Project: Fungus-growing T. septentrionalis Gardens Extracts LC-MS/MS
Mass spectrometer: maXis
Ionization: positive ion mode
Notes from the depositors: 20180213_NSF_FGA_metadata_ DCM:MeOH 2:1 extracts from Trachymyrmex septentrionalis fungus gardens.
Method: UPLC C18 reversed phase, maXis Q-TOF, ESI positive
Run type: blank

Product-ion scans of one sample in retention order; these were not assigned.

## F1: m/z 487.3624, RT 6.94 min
1) 109.102: 10
2) 124.985: 9
3) 195.052: 7
4) 231.061: 7
5) 294.061: 7
6) 487.356: 100

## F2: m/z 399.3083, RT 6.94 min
1) 115.962: 7
2) 157.973: 11
3) 169.102: 17
4) 229.003: 7
5) 267.939: 9
6) 301.033: 15
7) 311.182: 11
8) 312.949: 13
9) 319.009: 13
10) 336.320: 11
11) 338.374: 8
12) 351.954: 12
13) 357.179: 16
14) 369.135: 8
15) 377.098: 13
16) 399.307: 100

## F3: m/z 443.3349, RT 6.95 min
1) 99.968: 8
2) 139.070: 4
3) 141.096: 11
4) 171.051: 9
5) 173.131: 8
6) 190.168: 6
7) 201.087: 6
8) 206.121: 7
9) 272.236: 11
10) 273.162: 6
11) 306.231: 6
12) 348.197: 7
13) 367.170: 5
14) 384.281: 8
15) 406.127: 8
16) 419.266: 8
17) 441.310: 5
18) 443.336: 100

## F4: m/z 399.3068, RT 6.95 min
1) 115.958: 14
2) 125.098: 11
3) 203.973: 4
4) 206.923: 10
5) 269.121: 9
6) 269.933: 12
7) 330.226: 14
8) 334.943: 8
9) 354.950: 8
10) 354.987: 5
11) 358.954: 8
12) 361.238: 7
13) 363.306: 5
14) 374.053: 5
15) 375.198: 7
16) 376.731: 4
17) 390.184: 7
18) 399.308: 100

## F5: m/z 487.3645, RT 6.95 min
1) 120.050: 18
2) 121.029: 10
3) 151.097: 11
4) 190.169: 9
5) 210.987: 15
6) 239.088: 15
7) 389.258: 16
8) 442.290: 9
9) 487.359: 100

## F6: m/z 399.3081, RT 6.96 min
1) 115.965: 27
2) 126.965: 18
3) 133.968: 9
4) 162.089: 14
5) 239.010: 12
6) 246.924: 15
7) 266.953: 12
8) 267.956: 12
9) 288.986: 18
10) 299.192: 8
11) 300.192: 11
12) 318.205: 11
13) 331.136: 11
14) 333.960: 15
15) 378.954: 13
16) 399.307: 100

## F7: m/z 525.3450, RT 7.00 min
1) 143.109: 22
2) 174.875: 14
3) 211.081: 15
4) 219.051: 8
5) 225.168: 11
6) 283.176: 13
7) 305.196: 12
8) 318.984: 7
9) 328.216: 11
10) 401.158: 9
11) 430.261: 10
12) 467.848: 12
13) 473.167: 12
14) 505.338: 10
15) 522.601: 26
16) 523.536: 10
17) 523.594: 12
18) 525.347: 100

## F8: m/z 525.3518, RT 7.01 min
1) 133.079: 13
2) 161.129: 9
3) 177.119: 10
4) 217.111: 7
5) 217.186: 12
6) 232.134: 12
7) 247.111: 10
8) 290.005: 13
9) 329.080: 7
10) 399.211: 8
11) 414.987: 7
12) 448.309: 13
13) 502.976: 7
14) 522.596: 48
15) 523.277: 8
16) 523.583: 12
17) 523.619: 10
18) 525.352: 100

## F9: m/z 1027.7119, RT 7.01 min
1) 171.085: 15
2) 191.121: 10
3) 338.168: 11
4) 411.136: 11
5) 412.231: 10
6) 421.184: 12
7) 508.441: 10
8) 532.788: 10
9) 575.486: 9
10) 703.110: 7
11) 764.964: 10
12) 815.707: 8
13) 973.561: 12
14) 985.473: 12
15) 989.230: 7
16) 990.822: 8
17) 1024.469: 10
18) 1027.700: 100

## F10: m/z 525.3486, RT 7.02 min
1) 154.086: 10
2) 227.176: 7
3) 279.150: 11
4) 303.163: 9
5) 327.202: 7
6) 330.166: 8
7) 338.988: 11
8) 356.052: 5
9) 377.089: 10
10) 415.216: 6
11) 431.375: 8
12) 433.247: 5
13) 439.098: 7
14) 476.963: 5
15) 482.388: 7
16) 522.597: 8
17) 523.607: 23
18) 525.352: 100

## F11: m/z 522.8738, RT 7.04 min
1) 97.101: 98
2) 175.129: 75
3) 232.071: 84
4) 270.961: 91
5) 276.939: 42
6) 298.074: 34
7) 335.262: 76
8) 337.183: 68
9) 414.013: 100
10) 515.566: 29

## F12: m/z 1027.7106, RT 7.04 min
1) 300.284: 11
2) 326.181: 10
3) 370.112: 13
4) 445.009: 8
5) 450.301: 12
6) 503.787: 11
7) 544.244: 11
8) 553.937: 10
9) 590.915: 8
10) 591.847: 9
11) 613.388: 16
12) 658.291: 15
13) 663.774: 18
14) 831.518: 9
15) 889.031: 11
16) 906.304: 14
17) 1024.666: 12
18) 1027.711: 100
